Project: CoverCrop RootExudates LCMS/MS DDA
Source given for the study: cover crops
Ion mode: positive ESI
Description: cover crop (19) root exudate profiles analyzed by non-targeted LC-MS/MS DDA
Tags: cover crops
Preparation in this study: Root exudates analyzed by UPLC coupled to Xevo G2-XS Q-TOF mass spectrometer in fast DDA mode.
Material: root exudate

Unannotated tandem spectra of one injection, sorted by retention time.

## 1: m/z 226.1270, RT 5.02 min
strong (>30%): 106.069 210.128 211.135
medium (5-30%): 91.055 109.069 119.088 121.096 128.064 129.071 149.099 196.106 196.115 211.126 211.144

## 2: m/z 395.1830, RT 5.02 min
strong (>30%): 112.113 193.086 251.126 289.177 307.191
medium (5-30%): 123.076 123.085 165.115 204.140 209.087 267.119 308.194 377.190 377.210

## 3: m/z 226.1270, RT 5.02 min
strong (>30%): 210.131
medium (5-30%): 105.072 106.065 117.069 128.064 137.107 138.093 145.077 145.088 184.115 196.114 198.097 211.125 211.139

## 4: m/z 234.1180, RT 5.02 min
strong (>30%): 134.061 152.069
medium (5-30%): 56.065 83.088 106.074 115.060 146.096 147.072 152.108 153.076 157.100 188.101
weak (<5%): 83.082 204.144

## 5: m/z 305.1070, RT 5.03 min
strong (>30%): 95.061 141.068 177.136 177.144 196.139 223.147
medium (5-30%): 96.049 112.114 196.130 196.147 204.136 205.136 259.136 288.193

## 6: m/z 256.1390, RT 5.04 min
strong (>30%): 198.128 199.136
medium (5-30%): 171.106 200.139
weak (<5%): 136.074 238.161

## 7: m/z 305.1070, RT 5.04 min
strong (>30%): 177.139 196.133 205.143 223.147 259.129
medium (5-30%): 95.060 96.043 97.066 114.057 122.098 141.069 160.115 204.141 288.198

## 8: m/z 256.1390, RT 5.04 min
strong (>30%): 198.127 199.136
medium (5-30%): 171.105
weak (<5%): 170.099 171.115 172.106 200.133 200.143 200.153 238.152

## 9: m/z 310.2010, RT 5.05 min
strong (>30%): 107.090 112.115 115.078 119.087 136.077 138.097 151.111 157.113 178.119 196.136 212.128 228.143 253.141 292.233

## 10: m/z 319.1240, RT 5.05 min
strong (>30%): 112.113 123.085 164.108 219.152 237.160 302.213
medium (5-30%): 124.078 160.115 161.112 191.070 211.119 279.117 302.189 302.252

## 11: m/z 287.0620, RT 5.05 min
strong (>30%): 137.024 145.028
medium (5-30%): 89.041 117.034 145.036 149.063 163.035 164.069 177.055 205.128 241.089
weak (<5%): 131.092 164.078 206.143

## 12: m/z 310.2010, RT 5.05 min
strong (>30%): 109.069 112.112 121.064 136.075 151.115 178.124 196.132 207.078 223.180 228.141 229.095 249.150 253.147 292.237

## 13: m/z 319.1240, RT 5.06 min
strong (>30%): 112.112 123.083 164.109 191.074 219.149 237.161 302.209
medium (5-30%): 135.077 155.076 159.111 207.155 221.136 301.226 302.177

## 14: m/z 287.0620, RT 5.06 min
strong (>30%): 137.023 145.029
medium (5-30%): 117.034 146.064 149.058 158.108 159.122 160.112 163.048 163.092 164.071 177.052 205.134 206.151

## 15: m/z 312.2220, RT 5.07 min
strong (>30%): 112.114 276.235 294.243
medium (5-30%): 81.072 107.087 109.104 119.088 121.099 138.093 152.144 164.144 165.020 295.248 298.047

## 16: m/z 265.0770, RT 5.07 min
strong (>30%): 149.024
medium (5-30%): 108.079 109.076 121.030 165.137 165.144 183.150 207.061
weak (<5%): 107.087 122.030 122.103 167.071 183.162 207.073

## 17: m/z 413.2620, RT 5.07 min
strong (>30%): 112.113 114.093 196.178 210.152 212.135 228.160 232.155 395.236
medium (5-30%): 122.104 141.117 148.131 177.101 184.083 353.197

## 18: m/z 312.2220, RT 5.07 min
strong (>30%): 112.112 276.233 294.246 298.049
medium (5-30%): 93.074 112.118 149.136 163.121 165.019 172.137 192.136 231.150 295.241 295.254

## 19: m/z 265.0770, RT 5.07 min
strong (>30%): 121.029 149.024 165.137 183.151
medium (5-30%): 97.070 149.033 165.145 174.127 177.078 198.074 207.065 208.101
weak (<5%): 147.126 149.097

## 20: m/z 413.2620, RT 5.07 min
strong (>30%): 112.110 112.117 114.093 126.076 131.095 148.128 210.149 213.201 228.162 269.132 326.284 332.195 396.223 396.279

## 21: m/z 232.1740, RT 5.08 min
strong (>30%): 150.128
medium (5-30%): 94.062 94.068 105.071 108.081 133.103 134.097 135.106 151.128
weak (<5%): 91.054 106.065 107.073 107.085 122.099

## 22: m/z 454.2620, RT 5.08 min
strong (>30%): 112.113 418.267 419.255 436.281 454.267
medium (5-30%): 249.127 320.156 321.252 419.281 436.240 436.299 437.244 437.276 437.293

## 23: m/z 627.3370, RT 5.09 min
strong (>30%): 184.076 481.183 609.361
medium (5-30%): 112.114 139.120 264.135 318.123 332.258 406.238 451.223 540.298 545.820 570.319 610.354

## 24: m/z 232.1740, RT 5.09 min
strong (>30%): 134.098 150.128
medium (5-30%): 94.066 105.071 108.081 122.099 133.103 135.104 151.131
weak (<5%): 107.074 107.083 107.089 131.084 148.111

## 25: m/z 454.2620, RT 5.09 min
strong (>30%): 112.113 419.265 436.267 436.292 454.260
medium (5-30%): 112.123 229.160 321.257 419.244 436.315 437.207 437.228 437.258 437.300

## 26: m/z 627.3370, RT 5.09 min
strong (>30%): 177.108 184.075 228.149 339.700 351.194 352.171 372.170 437.131 568.102 589.262 609.451 610.325 619.304 622.287

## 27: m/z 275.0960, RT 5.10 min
strong (>30%): 95.065 95.089 121.104 135.090 136.078 136.101 147.116 173.099 174.127 193.134 194.112 201.125 258.148 258.188

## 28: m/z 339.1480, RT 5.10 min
strong (>30%): 112.114
medium (5-30%): 107.084 113.116 114.091 121.102 123.077 123.084 195.105 239.038 251.160 257.132 293.181 321.165 322.270

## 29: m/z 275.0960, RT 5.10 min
strong (>30%): 105.071 123.087 135.090 145.097 159.126 160.105 163.076 165.138 193.133 193.152 217.137 232.124 258.186
medium (5-30%): 150.096

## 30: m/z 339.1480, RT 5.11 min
strong (>30%): 112.113 123.083
medium (5-30%): 104.111 112.118 113.116 121.102 163.084 195.110 197.081 244.181 251.162 297.200 321.164 321.211

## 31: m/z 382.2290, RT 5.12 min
strong (>30%): 290.212
medium (5-30%): 112.113 291.215 308.224 364.257
weak (<5%): 253.144 262.211 262.223 291.229 323.158 324.158 333.231 364.185 364.203

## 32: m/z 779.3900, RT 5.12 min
strong (>30%): 761.386 762.389 779.397
medium (5-30%): 397.207 542.262

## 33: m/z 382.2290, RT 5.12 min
strong (>30%): 290.212
medium (5-30%): 108.081 109.071 112.111 112.119 114.096 149.100 291.206 291.223 295.150 308.222 323.190 325.192
weak (<5%): 179.113

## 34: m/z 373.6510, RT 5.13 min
strong (>30%): 110.072 156.077
medium (5-30%): 91.053 105.070 107.087 109.103 118.064 120.081 133.102 136.075 146.061 151.113 180.139 203.082

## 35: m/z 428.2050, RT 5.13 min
strong (>30%): 112.112 121.102 123.082 150.070 199.078 205.156 210.154 212.134 266.213 382.193 410.240 410.304 411.262 411.296

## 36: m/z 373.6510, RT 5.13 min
strong (>30%): 110.072 156.077
medium (5-30%): 91.055 105.071 118.066 120.081 133.102 136.076 146.061 151.112 157.082 180.139 203.081
weak (<5%): 107.088

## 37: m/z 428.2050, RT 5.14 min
strong (>30%): 107.087 112.112 114.095 123.079 137.097 210.145 231.161 267.224 347.171 350.273 410.278 411.226 411.252 412.292

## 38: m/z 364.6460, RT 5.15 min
strong (>30%): 110.072 156.078
medium (5-30%): 105.070 112.112 118.067 120.082 123.083 133.101 136.076 146.064 180.138 203.081 347.176 347.191

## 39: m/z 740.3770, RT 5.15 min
strong (>30%): 292.130 559.313
medium (5-30%): 129.066 146.060 147.074 268.191 473.203 541.305 560.317
weak (<5%): 129.075 222.187 293.132 542.300 740.381

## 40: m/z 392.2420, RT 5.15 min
strong (>30%): 374.270 375.275
medium (5-30%): 105.073 112.113 114.098 220.171 246.185 250.177 275.142 293.153 305.173 374.239 392.247
weak (<5%): 374.210

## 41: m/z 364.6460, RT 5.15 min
strong (>30%): 110.072 112.112 156.076 347.184
medium (5-30%): 105.069 109.103 120.079 123.082 203.081 277.178 283.146 305.134 307.156 348.188

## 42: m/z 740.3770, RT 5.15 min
strong (>30%): 292.130 559.312
medium (5-30%): 129.067 146.060 147.076 268.191 293.133 473.202 541.304 560.316
weak (<5%): 222.188 474.210 542.294 740.384

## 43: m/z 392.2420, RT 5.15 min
strong (>30%): 374.270
medium (5-30%): 112.114 123.081 135.083 220.175 275.140 293.152 305.169 305.182 356.259 374.225 375.187 375.272 375.287

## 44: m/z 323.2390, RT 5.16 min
strong (>30%): 112.113
medium (5-30%): 100.114 113.062 125.061 125.068 306.207
weak (<5%): 97.064 113.114 126.064 195.100 212.159 224.165 288.198 305.173

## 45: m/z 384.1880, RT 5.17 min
strong (>30%): 104.108 184.073
medium (5-30%): 86.096 112.113 114.092 201.150
weak (<5%): 130.053 155.129 166.062 166.126 196.170 211.148 313.220 367.220

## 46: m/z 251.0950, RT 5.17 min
strong (>30%): 170.099
medium (5-30%): 77.043 105.071 119.093 122.063 137.102 138.137 145.104 145.110 152.040 152.074 153.132 165.148 209.123

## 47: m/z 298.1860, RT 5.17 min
strong (>30%): 122.098 201.116 216.139
medium (5-30%): 107.073 217.143 283.194
weak (<5%): 123.105 202.116 284.196

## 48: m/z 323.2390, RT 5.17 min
strong (>30%): 112.113
medium (5-30%): 100.113 113.059 125.059 288.199 305.177 306.207
weak (<5%): 83.087 113.116 123.080 125.067 126.126 224.168 242.122

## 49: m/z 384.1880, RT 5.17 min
strong (>30%): 104.108 184.074
medium (5-30%): 86.095 100.116 112.114 114.091 114.098 123.084 148.116 196.172 201.148 221.145 239.140 303.174

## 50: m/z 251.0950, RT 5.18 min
strong (>30%): 170.097
medium (5-30%): 81.033 83.086 95.087 108.048 108.085 121.102 143.086 149.094 170.115 179.088 181.095 234.132 237.144

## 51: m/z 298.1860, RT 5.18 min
strong (>30%): 122.097 201.115 216.139
medium (5-30%): 107.075 217.141 283.195
weak (<5%): 284.201 298.182

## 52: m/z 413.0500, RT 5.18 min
strong (>30%): 130.051 212.129 250.145
medium (5-30%): 100.109 100.116 105.034 112.112 251.146 251.157 268.154 291.084 395.221 395.267 396.250

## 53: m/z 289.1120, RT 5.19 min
strong (>30%): 272.202
medium (5-30%): 93.076 146.097 160.121 162.063 165.137 189.149 201.137 207.147 207.156 208.156 244.207 249.115 272.254

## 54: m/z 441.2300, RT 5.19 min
strong (>30%): 112.111 170.158 198.152 210.149 318.210 360.212 378.232 423.246 424.281
medium (5-30%): 107.088 114.092 256.189 336.226 370.272

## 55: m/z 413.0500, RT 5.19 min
strong (>30%): 130.051 212.130 250.144
medium (5-30%): 100.110 100.117 112.108 112.115 123.086 133.101 213.131 251.148 268.157 395.210 396.252

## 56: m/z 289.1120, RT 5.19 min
strong (>30%): 272.203
medium (5-30%): 109.067 132.079 143.087 149.108 161.124 190.158 207.146 207.156 208.170 244.171 244.210 249.109 261.195

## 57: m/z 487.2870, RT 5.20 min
strong (>30%): 293.212
medium (5-30%): 177.095 177.105 193.124 209.118 211.133 223.134 275.196 275.204 294.215 311.222 470.291 470.314 487.283

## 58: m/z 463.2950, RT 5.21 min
strong (>30%): 135.082 221.063
medium (5-30%): 107.054 112.114 174.040 189.037 206.014 276.168 364.144 445.274 446.231 446.264 446.288 446.323

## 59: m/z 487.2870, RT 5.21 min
strong (>30%): 293.213
medium (5-30%): 112.114 177.099 193.125 209.119 211.132 223.125 223.140 275.203 294.215 311.225 470.256 487.283
weak (<5%): 121.103

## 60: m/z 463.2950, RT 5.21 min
strong (>30%): 135.079 135.087 221.063
medium (5-30%): 107.051 112.114 114.093 123.080 164.113 174.042 189.039 206.013 445.268 446.288 446.311

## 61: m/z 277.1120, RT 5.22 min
strong (>30%): 81.078 96.086 115.080 121.064 123.082 124.079 133.071 149.112 150.054 161.101 166.122 192.163 195.153 260.207

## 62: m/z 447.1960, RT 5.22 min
strong (>30%): 89.061 112.110 112.117 119.088 123.084 133.087 144.072 162.077 221.142 320.170 430.217 430.263 430.283
medium (5-30%): 220.126

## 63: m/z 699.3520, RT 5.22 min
strong (>30%): 251.104 518.288
medium (5-30%): 120.082 146.056 146.063 222.186 252.109 268.192 432.179 500.279 519.296
weak (<5%): 240.194 433.182 519.277

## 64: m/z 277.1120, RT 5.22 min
strong (>30%): 91.059 119.087 124.076 136.109 147.118 150.058 160.117 161.124 174.133 177.139 192.167 195.154 201.049 232.205

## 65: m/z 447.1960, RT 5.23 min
strong (>30%): 89.061 112.109 112.116 133.086 144.073 162.076 177.116 262.123 365.218 425.220 429.220 429.264 429.292 430.298

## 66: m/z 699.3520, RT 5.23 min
strong (>30%): 251.103 518.288
medium (5-30%): 120.082 146.060 222.187 252.111 268.194 432.177 500.271 519.291
weak (<5%): 240.201 269.194 413.239 432.190

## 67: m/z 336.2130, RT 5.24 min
strong (>30%): 254.175 301.229 319.243
medium (5-30%): 112.115 123.081 123.096 133.098 189.125 207.140 225.148 274.252 279.125 279.159 318.243

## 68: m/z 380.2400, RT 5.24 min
strong (>30%): 112.114 233.154 262.180
medium (5-30%): 149.102 154.128 205.161 215.146 234.154 244.163 280.195 319.185 362.272 363.179 380.245

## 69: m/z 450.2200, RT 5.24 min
strong (>30%): 112.115 205.170 307.152 325.202 432.254 432.277 433.219 433.265
medium (5-30%): 124.088 340.207 389.255 414.230 432.312 433.311

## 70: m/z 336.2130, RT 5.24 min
strong (>30%): 254.179 279.119 301.230 318.245 319.239
medium (5-30%): 112.113 121.076 123.082 133.104 189.132 207.143 225.151 274.252 279.158

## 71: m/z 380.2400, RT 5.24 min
strong (>30%): 112.113 233.154 262.178 380.235
medium (5-30%): 137.063 149.025 205.162 244.173 245.156 280.183 299.196 362.267 363.175 363.211

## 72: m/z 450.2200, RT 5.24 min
strong (>30%): 112.112 123.081 174.110 261.163 278.115 319.666 336.201 391.227 432.276 432.315 433.243 433.275 433.308
medium (5-30%): 432.294

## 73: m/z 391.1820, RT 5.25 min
strong (>30%): 84.081 105.073 118.065 129.103 130.085 133.101 146.061 146.068 147.115 151.112 194.157 223.108 224.111 374.272

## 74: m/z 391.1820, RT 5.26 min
strong (>30%): 91.057 118.066 129.101 130.087 133.102 136.079 146.059 146.068 147.111 151.119 194.156 223.110 374.279 391.177

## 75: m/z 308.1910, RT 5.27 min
strong (>30%): 290.212
medium (5-30%): 179.131 262.217 291.215
weak (<5%): 122.060 136.076 192.139 263.222

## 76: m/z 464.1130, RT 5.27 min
strong (>30%): 135.081 221.064
medium (5-30%): 107.050 136.084 174.042 189.038 206.013 222.068
weak (<5%): 112.113 128.035 156.031 161.044 292.065 446.295

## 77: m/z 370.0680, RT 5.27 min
strong (>30%): 161.044 189.038
medium (5-30%): 112.113 120.997 128.029 128.039 137.099 149.063 156.039 174.038 174.046 190.042 206.015 221.064

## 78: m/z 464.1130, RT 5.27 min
strong (>30%): 135.081 221.064
medium (5-30%): 107.050 112.114 136.083 156.030 174.037 174.046 189.037 206.012 222.064
weak (<5%): 161.045 189.045 195.049

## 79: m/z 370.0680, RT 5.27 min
strong (>30%): 112.113 161.042 189.040
medium (5-30%): 128.037 128.063 133.110 137.098 149.067 162.044 174.042 190.040 216.029 221.060 352.251

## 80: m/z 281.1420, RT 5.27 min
strong (>30%): 109.075 111.045 121.070 126.097 134.098 143.094 146.073 196.090 207.100 208.109 217.129 223.131 235.136
medium (5-30%): 95.061

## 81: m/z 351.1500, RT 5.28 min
strong (>30%): 112.112 195.063 251.175 253.106 293.136
medium (5-30%): 112.118 121.064 123.079 233.167 252.123 253.118 294.142 333.249 333.265

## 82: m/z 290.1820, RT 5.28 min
strong (>30%): 122.061 136.074 136.082 179.131 192.141 262.216 272.203
medium (5-30%): 119.088 123.065 149.084 178.125 180.133 206.156 263.223

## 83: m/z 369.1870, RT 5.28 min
strong (>30%): 112.111 112.118 121.104 123.086 136.083 161.047 189.037 251.178 324.252 333.252 351.267 352.267
medium (5-30%): 123.076 165.125

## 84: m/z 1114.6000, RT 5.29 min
strong (>30%): 630.436 631.439 806.471 968.522
medium (5-30%): 174.075 612.430 631.462 807.475 969.526
weak (<5%): 174.085

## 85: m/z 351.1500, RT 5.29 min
strong (>30%): 112.115 123.079 195.062 233.162 251.176 253.107 293.139 333.258 334.252
medium (5-30%): 126.128 195.069 234.169 289.188 293.127

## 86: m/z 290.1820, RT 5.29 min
strong (>30%): 122.062 136.076 179.132 192.141 262.215
medium (5-30%): 109.064 120.082 176.147 178.122 180.137 190.124 262.230 263.223 272.203

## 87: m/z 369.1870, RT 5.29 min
strong (>30%): 112.112 351.264
medium (5-30%): 109.083 109.102 121.106 123.085 145.089 146.058 152.123 270.119 287.148 333.257 352.259 369.187

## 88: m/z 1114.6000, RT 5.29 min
strong (>30%): 630.438 806.473 968.526
medium (5-30%): 174.077 612.434 631.441 807.483 969.532
weak (<5%): 631.469 969.504

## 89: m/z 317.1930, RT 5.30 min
strong (>30%): 135.055 153.066 217.131 235.146
medium (5-30%): 107.066 119.084 135.062 154.069 217.141 218.148 236.145 236.168
weak (<5%): 136.061 137.071

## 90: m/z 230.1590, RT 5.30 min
strong (>30%): 148.113
medium (5-30%): 149.118
weak (<5%): 105.072 108.084 115.054 133.096

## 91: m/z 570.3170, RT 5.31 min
strong (>30%): 104.107 184.074
medium (5-30%): 184.085 319.201 404.273 412.207 412.223 452.240 534.320 535.333 552.324 552.352 553.313 553.336
